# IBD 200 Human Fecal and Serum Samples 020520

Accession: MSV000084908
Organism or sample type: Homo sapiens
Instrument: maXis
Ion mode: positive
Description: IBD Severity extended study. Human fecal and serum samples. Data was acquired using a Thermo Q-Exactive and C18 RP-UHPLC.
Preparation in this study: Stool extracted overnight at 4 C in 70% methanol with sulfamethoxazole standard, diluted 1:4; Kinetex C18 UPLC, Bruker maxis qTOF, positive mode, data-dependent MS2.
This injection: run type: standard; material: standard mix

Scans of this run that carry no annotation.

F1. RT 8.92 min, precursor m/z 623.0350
# Ion m/z	Int. [%]
623.0294	100
540.0047	89
558.0150	30
477.9868	26
455.9833	21
415.9748	16
413.9729	15
393.9720	15
541.0038	13
475.9860	13
351.9602	13
291.9370	11
331.9500	9
289.9471	7
237.1083	7
226.9537	7
125.9921	6
269.9359	5
434.9844	5
216.9183	5
253.1105	5
168.0008	4
312.1606	4
211.0920	4
329.9515	4
123.0425	4
251.1956	4
67.0556	4
559.0214	3
165.0856	3
335.1539	3
478.9949	3

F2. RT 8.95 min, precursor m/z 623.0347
# Ion m/z	Int. [%]
623.0276	100
540.0038	67
477.9890	32
455.9877	17
558.0123	17
393.9675	12
475.9963	10
415.9762	10
269.9376	8
541.0001	6
251.1210	6
291.9351	5
123.0411	5
413.9771	5
478.9888	4
331.9567	4
391.2055	4
226.9500	4
457.9849	4
476.9922	4
351.9564	3
333.9459	3
191.0286	3
123.0784	3
267.9406	3
456.9857	3
559.0037	3
621.4158	3
137.0562	3
289.9417	3
354.9435	3
361.2736	3
373.9599	3

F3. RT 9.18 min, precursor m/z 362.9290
# Ion m/z	Int. [%]
90.9760	100
184.8892	63
80.9477	47
307.1490	34
149.0231	33
158.9650	31
237.1098	27
123.0423	21
121.0601	21
226.9497	20
307.1111	17
361.1519	16
191.0651	15
361.2345	14
361.2675	14
179.0676	13
107.9675	12
305.1371	12
209.0787	11
179.1105	11
175.0343	11
307.1837	11
205.0828	10
167.1059	10
137.0538	10
235.0995	8
165.0555	8
195.0966	8
305.2081	8
193.0832	7
277.1367	7
261.1460	7
345.1613	7
80.0227	7
121.1019	7
247.0935	6

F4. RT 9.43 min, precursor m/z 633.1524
# Ion m/z	Int. [%]
633.1487	100
123.0422	13
226.9530	9
216.9209	9
239.1199	7
631.4324	7
631.4875	7
527.4409	6
80.9478	5
191.1067	5
262.8556	5
323.1479	5
177.0914	5
218.9201	5
356.0680	5
505.2253	5
191.0636	5

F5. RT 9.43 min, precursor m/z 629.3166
# Ion m/z	Int. [%]
355.0693	100
223.0619	48
123.0421	40
356.0731	34
242.8477	29
216.9221	28
237.1108	28
179.0701	26
267.1224	26
285.0107	25
357.0641	24
266.9949	24
627.3088	23
281.0552	22
327.1409	20
397.1821	19
153.0504	18
359.0292	17
225.0595	16
371.0992	16
295.1136	16
626.3325	16
138.9090	15
253.0991	14

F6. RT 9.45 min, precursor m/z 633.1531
# Ion m/z	Int. [%]
633.1469	100
123.0398	3
223.0631	3
184.8860	2
252.8835	2
80.9472	2
216.9244	2
197.0779	2
242.8503	2
333.1663	2
358.0749	2
325.1562	1
293.1345	1
132.9865	1
268.9986	1
193.0847	1
210.0780	1
631.4536	1
244.8456	1
247.1270	1
286.0071	1
113.0610	1
247.0526	1
361.0242	1
62.9745	1
123.0769	1
384.9683	1
229.1194	1
305.1490	1
310.8349	1
311.1125	1
373.0985	1
186.8881	1

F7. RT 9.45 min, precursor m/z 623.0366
# Ion m/z	Int. [%]
623.0303	100
540.0051	87
477.9850	28
393.9705	12
123.0411	12
558.0118	11
413.9699	10
211.0933	9
455.9826	8
620.4133	8
475.9821	8
209.0749	7
352.9453	7
331.9507	6
293.1286	6
242.8447	6
478.9892	6
355.0648	6
415.9701	6
227.0898	6
541.0099	6
395.9647	5
197.0788	5
221.1233	5
309.1679	5
457.9852	5
95.9279	4
181.0796	4
251.0866	4
311.9552	4
344.8362	4

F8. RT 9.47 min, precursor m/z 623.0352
# Ion m/z	Int. [%]
623.0310	100
540.0031	90
558.0140	29
393.9695	29
477.9873	21
475.9959	17
123.0416	15
455.9801	13
331.9529	13
413.9749	11
541.0049	11
216.9226	10
457.9867	10
237.1079	9
558.9995	7
181.0816	7
349.9692	7
415.9713	7
342.7719	6
211.0930	6
209.0796	6
90.9752	6
132.9878	6
293.1337	5
621.3776	5
137.0577	5
354.9367	5
363.2162	5
478.9854	5
351.9557	4
291.9356	4
153.0523	4
333.9510	4
373.9625	4
370.9521	4
235.1376	4

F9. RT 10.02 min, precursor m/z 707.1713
# Ion m/z	Int. [%]
707.1644	100
216.9200	3
357.0656	2
358.0703	2
267.1188	2
197.0766	2
123.0435	2
323.1425	2
281.1356	2
163.0719	1
355.0673	1
372.0976	1
137.0586	1
178.0962	1
283.0449	1
242.8437	1
430.0848	1
371.0970	1
463.2578	1
407.1609	1
277.1402	1
80.9483	1
132.9852	1
373.0987	1
295.1511	1
319.1445	1
251.1305	1
267.0877	1
305.2040	1
181.0818	1
253.1355	1
347.1394	1
356.0692	1
206.8927	1
226.9502	1
692.3129	1

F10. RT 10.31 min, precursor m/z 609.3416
# Ion m/z	Int. [%]
609.3355	100
123.0424	15
181.0779	15
193.0836	15
237.1103	14
216.9211	13
82.9446	10
295.1550	8
209.0750	8
125.0195	7
177.0877	7
265.1038	6
607.3082	6
251.1273	6
80.9479	6
267.1215	6
309.1310	6
481.2491	6
229.0771	6
253.0991	6
198.8657	5
221.1116	5
477.2451	5
260.8101	5
235.0941	5
311.1515	5
339.1362	5
365.1954	5
385.1709	5
235.1283	5
255.0533	4
226.9467	4
293.1354	4
165.0880	4
310.1315	4
161.0184	4

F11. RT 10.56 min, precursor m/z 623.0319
# Ion m/z	Int. [%]
540.0013	100
623.0252	96
137.0557	27
237.1092	27
477.9797	26
226.9501	22
413.9721	19
216.9267	19
541.0062	18
265.1362	17
123.0403	16
181.0810	16
209.0735	16
293.1337	15
158.9649	14
621.4347	14
221.0735	13
197.0768	12
620.4213	12
621.3885	12
177.0922	11
351.9562	11
279.1216	11
331.9488	10
167.0652	10
223.0950	10
426.7951	10
280.1194	10
163.0731	10
150.0664	10
113.0652	9
195.1022	9
313.1224	9
351.2165	9
478.9757	9
558.0101	9

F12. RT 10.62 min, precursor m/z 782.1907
# Ion m/z	Int. [%]
782.1801	100
216.9236	15
237.1100	14
226.9523	14
271.1122	13
137.0558	13
206.8892	11
423.1966	10
267.1174	10
421.2231	10
158.9606	10
218.9163	10
779.4728	10
123.0428	9
253.1017	9
277.1046	8
469.2659	8
90.9734	8
365.1483	8
454.2110	8
295.1589	7
332.8399	7
450.7418	7
209.0759	7
181.0795	7
195.0980	7
367.1720	7
309.1266	7
256.8161	7
524.8926	7
283.1129	6
381.1646	6
425.2104	6
479.2195	6
197.0771	6
264.8549	6

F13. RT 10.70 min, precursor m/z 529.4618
# Ion m/z	Int. [%]
529.4551	100
527.4440	16
123.0395	13
90.9742	11
226.9530	10
195.0984	7
209.0763	7
82.9440	7
218.9225	6
200.9507	6
221.1083	6
267.1192	5
211.0904	5
251.1229	5
237.1066	4
527.3915	4
162.9969	4
208.8940	4
325.1680	4
184.8904	4
381.1795	4
527.2780	4
197.0766	4
198.8630	4
219.1309	4
206.8879	4
251.0883	4
175.0307	4
179.0651	4
220.1106	4
457.3232	4
158.9599	4
196.1080	4
181.0868	3
413.2250	3
216.9134	3

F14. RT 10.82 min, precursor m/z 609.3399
# Ion m/z	Int. [%]
609.3385	100
181.0831	17
216.9207	16
200.9540	14
607.3283	12
351.1727	11
237.1090	10
123.0393	9
205.0825	9
311.1415	9
223.0977	8
137.0586	8
209.0756	8
226.9462	8
235.1284	7
323.1337	7
278.1458	7
277.1320	7
177.0852	7
347.1357	7
261.1133	6
90.9741	6
312.1812	6
423.2204	6
265.1017	6
233.1132	6
197.0741	6
218.9158	5
182.0884	5
253.0999	5
256.8247	5
337.1260	5
249.1451	5
158.9601	5
179.1010	5
291.1183	5

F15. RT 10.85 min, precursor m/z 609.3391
# Ion m/z	Int. [%]
609.3337	100
200.9516	16
216.9216	15
123.0397	11
237.1093	11
295.1479	10
181.0842	9
90.9767	7
307.1534	7
323.1461	7
233.1153	7
197.0778	7
217.1195	6
80.9489	6
137.0546	5
177.0891	5
223.0956	5
607.3224	5
132.9875	5
83.0588	5
311.1396	5
265.1026	5
239.1249	5
349.1617	4
381.1644	4
147.0013	4
366.1913	4
381.1904	4
451.1978	4
291.2278	4
333.1906	4
477.2250	4
235.1310	4
423.2375	4
437.2087	4
424.2004	4

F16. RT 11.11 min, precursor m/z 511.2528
# Ion m/z	Int. [%]
123.0408	100
509.2556	75
80.9469	62
90.9758	52
237.1100	47
181.0812	45
209.0775	40
197.0791	40
82.9445	38
137.0564	38
193.0820	37
195.1001	36
132.9873	34
216.9223	32
511.2473	31
179.0678	27
163.0706	25
295.1524	25
235.1281	25
223.0930	21
211.0952	20
221.1145	20
177.0893	20
295.1125	20
283.2605	19
206.8922	19
267.1196	19
239.0862	18
251.1261	18
158.9637	18
283.1142	18
293.1332	18
253.1407	18
124.0459	17
153.0507	16
225.0706	16

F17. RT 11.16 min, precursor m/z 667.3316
# Ion m/z	Int. [%]
216.9208	100
123.0410	75
226.9509	57
197.0775	51
237.1070	50
295.1479	48
137.0552	47
667.3237	32
206.8922	32
181.0823	31
208.8911	31
80.9467	30
218.9180	30
253.1028	28
323.1434	26
200.9490	26
195.0960	25
158.9632	24
267.1168	24
209.0779	21
258.8172	21
311.1455	21
211.0916	20
665.3054	20
342.8656	20
367.1719	20
351.1738	19
297.1326	19
235.1248	19
221.1123	19
379.1656	18
335.1781	17
277.1407	17
309.1642	17
231.0584	17
353.1533	17

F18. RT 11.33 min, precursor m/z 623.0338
# Ion m/z	Int. [%]
623.0266	100
540.0002	69
226.9485	24
477.9841	21
558.0089	20
216.9223	19
123.0397	19
137.0544	16
621.4114	14
90.9760	13
209.0800	13
258.8150	12
222.1184	12
295.1177	11
218.9191	10
252.1273	9
237.1078	9
295.1534	9
621.2883	9
179.0683	9
539.9125	8
323.1419	8
181.0822	8
271.1137	8
197.0742	7
158.9651	7
303.1070	7
455.9959	7
431.3570	7
153.0549	7
393.9832	7
253.1427	7
294.9373	7
296.1575	6
415.9568	6
620.3978	6

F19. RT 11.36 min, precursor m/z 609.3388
# Ion m/z	Int. [%]
609.3336	100
237.1076	14
216.9222	12
293.1368	12
607.3123	9
80.9465	8
307.1483	8
137.0561	8
123.0400	8
295.1445	7
233.1142	7
419.1844	7
339.1407	6
181.0829	6
225.0705	6
279.1134	6
193.0868	6
196.8635	5
195.1055	5
209.1175	5
309.1620	5
323.1366	5
121.0618	5
295.1126	5
311.1413	5
321.1318	4
138.9044	4
607.4199	4
198.8632	4
152.0473	4
210.8843	4
197.0731	4
206.8930	4
251.1252	4
235.1310	4
191.0670	4

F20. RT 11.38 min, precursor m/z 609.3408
# Ion m/z	Int. [%]
609.3348	100
216.9197	18
193.0818	14
195.1002	10
208.8908	10
123.0400	10
237.1082	9
226.9500	9
218.9213	8
181.0826	8
295.1487	8
200.9502	7
207.1012	7
236.1306	7
323.1431	7
607.3189	7
251.1164	6
209.1158	6
323.1095	6
196.8647	6
206.8907	6
295.1212	6
263.1235	6
337.1592	5
137.0548	5
541.2825	5
293.1714	5
607.2659	5
197.0774	5
267.1278	5
221.1131	4
271.1075	4
307.1426	4
522.2560	4
285.0293	4
607.4073	4

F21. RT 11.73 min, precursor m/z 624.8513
# Ion m/z	Int. [%]
622.0223	100
623.0276	20
226.9503	11
216.9231	5
623.3160	5
123.0395	4
237.1059	3
181.0822	3
352.8940	3
283.1093	2
253.1036	2
327.1413	2
621.3740	2
354.8915	2
223.0902	2
362.9223	2
218.9193	2
379.2041	2
158.9658	2
349.1396	2
395.2064	2
137.0576	1
220.1069	1
437.2123	1
558.0160	1
221.1184	1
621.3121	1
349.1843	1
179.0645	1
367.1664	1
381.1889	1
307.1535	1
207.0609	1
281.1298	1
308.1576	1
347.2117	1

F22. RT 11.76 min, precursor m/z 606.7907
# Ion m/z	Int. [%]
216.9209	100
200.9519	41
218.9184	30
197.0727	21
336.9206	21
603.2894	19
123.0407	19
267.1138	16
603.4156	16
226.9465	15
352.8928	15
179.1066	15
604.3323	15
323.1432	14
342.8693	14
253.1047	13
237.1070	13
337.1497	11
400.8179	11
195.0971	11
235.1252	11
284.9078	11
307.1541	11
294.9326	11
325.1616	10
211.0941	10
343.1508	10
401.1871	10
179.0638	10
471.2108	10
158.9651	9
268.8384	9
198.8627	9
205.0786	9
266.8457	9
605.2645	9

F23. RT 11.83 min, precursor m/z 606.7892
# Ion m/z	Int. [%]
216.9210	100
200.9518	39
226.9497	32
218.9178	29
336.9223	23
352.8928	19
604.3497	17
158.9616	17
274.8771	16
123.0405	16
400.8206	14
307.1477	13
605.2478	10
473.2023	9
211.0908	9
435.1609	9
604.4963	9
344.8620	8
412.8428	8
251.1307	8
342.8656	8
263.1217	8
319.1818	8
404.9135	8
277.1498	7
181.0792	7
221.1109	7
266.8434	7
286.9067	7
295.1515	7
337.1638	7
355.0931	7
284.9079	7
477.2629	7
233.1454	7
603.3804	7

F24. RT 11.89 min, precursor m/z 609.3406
# Ion m/z	Int. [%]
609.3323	100
216.9219	19
123.0417	14
218.9177	13
351.1734	9
193.0833	7
200.9493	7
195.1007	7
179.0636	7
235.1344	6
226.9499	6
137.0564	6
158.9607	6
237.1109	6
277.1747	6
607.3079	5
90.9737	5
195.0614	5
309.1284	5
191.0656	4
80.9467	4
177.0891	4
347.1451	4
295.1485	4
309.1674	4
478.2523	4
307.1571	4
357.1439	4
275.1272	4
209.0779	4
293.1646	3
253.0994	3
217.0350	3
203.0286	3
223.0904	3
323.1464	3

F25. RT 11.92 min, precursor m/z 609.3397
# Ion m/z	Int. [%]
609.3328	100
200.9497	15
209.0781	8
123.0395	8
237.1114	7
226.9482	6
607.3158	6
293.1320	5
216.9227	5
218.9227	5
263.1233	5
323.1568	4
235.1304	4
324.1531	4
265.1016	4
265.1386	4
164.0760	4
230.9879	4
148.9323	4
193.0801	3
121.0623	3
169.0467	3
349.1587	3
379.2044	3
225.0847	3
132.9850	3
181.0430	3
361.2047	3
207.0577	3
191.0650	3
211.0624	3
219.0964	3
261.0288	3

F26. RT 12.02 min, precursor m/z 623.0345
# Ion m/z	Int. [%]
623.0290	100
540.0010	97
226.9494	63
158.9637	53
216.9220	49
123.0379	44
558.0079	28
237.1055	26
137.0541	24
620.3892	19
265.0994	18
256.8222	17
223.0902	16
477.9892	15
279.1211	14
541.0023	13
381.1807	13
181.0760	13
193.0837	13
475.9774	12
179.0633	11
80.9467	11
323.1149	11
165.0492	11
165.0876	11
200.9552	11
211.0997	11
90.9765	11
191.0646	11
294.1351	11
619.4346	11
267.1206	11
279.1458	10
336.9231	10
413.1777	10
451.2209	10

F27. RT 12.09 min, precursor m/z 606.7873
# Ion m/z	Int. [%]
216.9217	100
200.9492	88
336.9236	60
226.9502	57
218.9178	52
253.1042	34
123.0412	32
237.1087	25
197.0748	20
404.9131	20
342.8558	18
249.1082	17
208.8938	15
604.3325	15
193.0849	14
271.1112	13
359.1780	13
400.8372	13
288.9384	13
228.9566	13
402.8151	13
293.1328	12
604.4318	12
295.1435	12
365.1518	12
83.0572	12
158.9653	12
181.0763	12
267.1234	11
589.5454	11
327.1070	10
352.8873	10
177.0861	10
209.0766	10
334.8249	10
471.0787	10

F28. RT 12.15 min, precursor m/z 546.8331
# Ion m/z	Int. [%]
216.9210	100
226.9486	48
218.9176	40
158.9620	23
123.0407	15
237.1060	13
544.2621	13
206.8949	12
344.8596	12
231.0568	11
209.0761	11
342.8636	11
415.2162	9
90.9747	9
193.0835	9
311.1419	8
354.8877	8
544.7809	8
243.0749	7
489.2213	7
545.2581	7
181.0817	6
80.9479	6
283.1240	6
415.1902	6
179.0664	6
431.2421	6
473.3076	6
227.9471	6
352.8993	5
543.4346	5

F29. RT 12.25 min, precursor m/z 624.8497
# Ion m/z	Int. [%]
622.0209	100
623.0244	16
226.9486	12
216.9183	8
352.8906	5
623.3265	4
420.8822	4
295.1499	3
253.1026	3
327.1365	3
311.1445	2
293.1612	2
621.9304	2
233.1124	2
307.1536	2
354.8951	2
243.9413	2
211.0930	2
158.9590	2
412.8465	2
221.1123	2
283.1179	2
123.0384	2
247.1291	2
218.9201	2
195.0967	1
422.8774	1
439.2212	1
311.0133	1
362.9230	1
298.9686	1
293.1324	1
251.1275	1
623.2598	1
297.1603	1
305.1665	1

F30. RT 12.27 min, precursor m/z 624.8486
# Ion m/z	Int. [%]
622.0212	100
216.9210	22
623.0193	16
226.9499	15
158.9622	13
539.9998	12
90.9751	10
123.0414	10
477.9872	7
295.1474	6
209.0760	6
558.0241	4
223.0918	4
623.3212	4
237.1064	4
331.9546	4
475.9921	4
253.1005	3
293.1345	3
287.9476	3
218.9146	3
309.1632	3
323.1452	3
311.1398	3
319.1853	3
413.9900	3
193.0783	3
325.1543	3
177.0494	3
137.0583	3
351.1719	3
295.1145	3
243.9399	3
263.1167	3
165.0503	3
185.0552	3

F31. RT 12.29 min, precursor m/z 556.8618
# Ion m/z	Int. [%]
216.9207	100
226.9499	99
158.9625	17
237.1074	16
555.2675	13
123.0395	13
218.9160	12
555.2985	12
420.8722	12
197.0761	12
362.9216	11
137.0549	11
181.0824	10
179.0648	9
253.1017	9
279.1124	8
267.1182	7
284.9060	7
179.1014	7
352.8956	7
90.9752	7
121.0608	7
313.1251	6
223.0950	6
278.1353	6
295.1141	6
281.1325	6
367.1967	6
311.1459	6
279.1518	5
253.1357	5
367.1684	5
293.1354	5
351.2567	5
554.3063	5
385.1687	5

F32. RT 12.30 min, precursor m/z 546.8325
# Ion m/z	Int. [%]
216.9197	100
226.9496	31
218.9197	17
206.8922	14
223.0940	11
545.3246	10
344.8619	10
342.8666	9
274.8742	8
545.2673	8
544.2745	7
158.9630	7
83.0608	6
284.9073	6
181.0833	5
209.1114	5
90.9743	5
123.0400	5
323.1395	5
294.9368	5
412.1879	5
222.0855	5
253.1107	5
279.1563	5
217.9224	5
197.0766	4
217.0445	4
544.4775	4
181.1205	4

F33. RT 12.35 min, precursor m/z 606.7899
# Ion m/z	Int. [%]
216.9213	100
336.9227	78
200.9514	77
226.9504	47
123.0390	33
181.0811	31
218.9208	30
334.8388	29
400.8192	27
410.8502	24
83.0598	24
342.8611	24
404.9137	23
197.0766	23
604.3906	21
286.9058	20
379.1585	18
402.8199	18
206.8920	18
603.3491	17
357.1523	17
412.8471	17
603.4077	17
193.0793	16
603.2848	16
284.9054	15
146.9992	15
226.0750	14
400.1992	14
421.1864	14
264.1657	14
369.1553	14
365.1515	14
604.3357	14
274.8781	13
208.8867	13

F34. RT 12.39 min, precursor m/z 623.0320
# Ion m/z	Int. [%]
623.0233	100
226.9477	79
216.9215	45
352.8942	44
420.8792	30
362.9183	17
200.9507	16
621.3185	13
251.1228	13
619.4107	13
237.1080	13
123.0404	13
323.1372	12
354.8862	12
621.2889	11
620.4389	10
351.1365	10
294.9302	10
621.3683	9
277.1337	9
520.9623	8
197.0763	8
276.1635	8
453.1950	8
539.9783	8
327.1404	8
419.1707	8
437.2116	7

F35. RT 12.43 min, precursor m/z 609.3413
# Ion m/z	Int. [%]
609.3345	100
200.9488	16
216.9232	16
123.0405	10
606.3962	8
293.1308	7
158.9640	7
218.9173	6
226.9496	5
177.0845	5
607.3246	5
251.1217	5
323.1433	5
82.9458	4
201.9549	4
349.1668	4
607.3669	4
235.1281	4
80.9461	4
336.9223	4
153.0533	4
281.1307	4
283.2599	3
193.0838	3
221.1124	3
237.1094	3
223.0879	3
307.1416	3
235.0923	3
99.0444	3
311.1418	3
253.1038	3
209.0848	3
239.1247	3
277.1340	3
312.1450	3

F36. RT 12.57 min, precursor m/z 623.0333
# Ion m/z	Int. [%]
226.9489	100
216.9214	89
539.9990	52
158.9615	52
123.0404	39
90.9749	31
352.8959	28
558.0151	22
179.0669	20
621.3646	16
137.0581	14
181.0797	14
365.1971	14
349.1901	14
265.1011	12
351.1827	12
475.9821	11
336.2097	11
375.2073	10
161.0161	10
541.0126	9
148.9353	9
433.2480	9
165.0496	8
138.0587	8
193.0818	8
301.0992	8

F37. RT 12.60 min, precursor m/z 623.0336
# Ion m/z	Int. [%]
623.0273	100
216.9217	74
226.9489	65
539.9956	44
477.9905	26
158.9650	26
123.0406	23
558.0054	20
80.9448	16
90.9747	16
221.1095	16
478.9895	15
457.9767	13
323.1448	13
218.9141	13
235.0942	12
295.1469	12
251.1191	12
263.1249	12
223.0891	12
238.1127	12
279.1118	11
235.1258	11
237.1068	11
393.9587	11
307.1456	10
228.9289	10
206.8888	10
177.0891	9
137.0548	9
352.8904	9
222.1183	9
475.9833	9
280.9042	9
431.1505	9
181.0796	8

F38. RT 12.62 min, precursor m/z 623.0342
# Ion m/z	Int. [%]
226.9496	100
216.9215	46
352.8935	27
420.8783	23
362.9253	22
621.2953	19
253.1008	17
158.9640	16
294.9320	16
237.1096	14
621.4044	12
121.0598	12
200.9566	12
251.1223	12
349.1684	12
555.2767	11
367.1682	11
620.2886	11
307.1481	10
435.2394	10
209.0786	10
295.1475	10
218.9240	9
351.1715	9
333.1593	9
430.9105	9
353.1547	9
137.0560	8
295.1176	8
221.1117	7
381.1881	7
620.1412	7
620.3746	7
197.0790	7
335.1112	7
352.1759	7

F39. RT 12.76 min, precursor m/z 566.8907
# Ion m/z	Int. [%]
226.9490	100
123.0393	23
158.9612	20
564.6013	16
565.2685	15
216.9177	12
295.1424	10
362.9219	10
311.1409	9
565.3427	9
294.9314	9
339.1331	8
211.0962	8
181.0836	7
359.1617	7
235.1261	7
209.0773	6
265.1351	6
251.1229	6
309.1656	6
365.1833	6
564.3142	6
237.1442	6
221.1176	6
256.2717	6
279.1280	6
237.1116	6
90.9761	5
439.1923	5
238.1098	5
206.8927	5
369.1858	5
263.1194	5
165.0448	5
281.1223	5
197.0797	5

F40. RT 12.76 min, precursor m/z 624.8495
# Ion m/z	Int. [%]
622.0207	100
623.0201	18
226.9485	16
216.9200	12
137.0571	4
420.8748	4
623.3000	4
123.0415	4
352.8975	4
218.9155	4
158.9602	4
362.9232	3
253.1044	3
354.8920	3
195.0967	2
179.0635	2
237.1134	2
265.1041	2
251.0867	2
430.9108	2
279.1130	2
621.3466	2
309.1642	2
193.0756	2
294.9344	2
283.1087	2
367.1309	2
177.0894	1
211.0913	1
221.1156	1
382.1830	1
577.4385	1
233.1137	1
182.0888	1
343.1761	1
93.0294	1
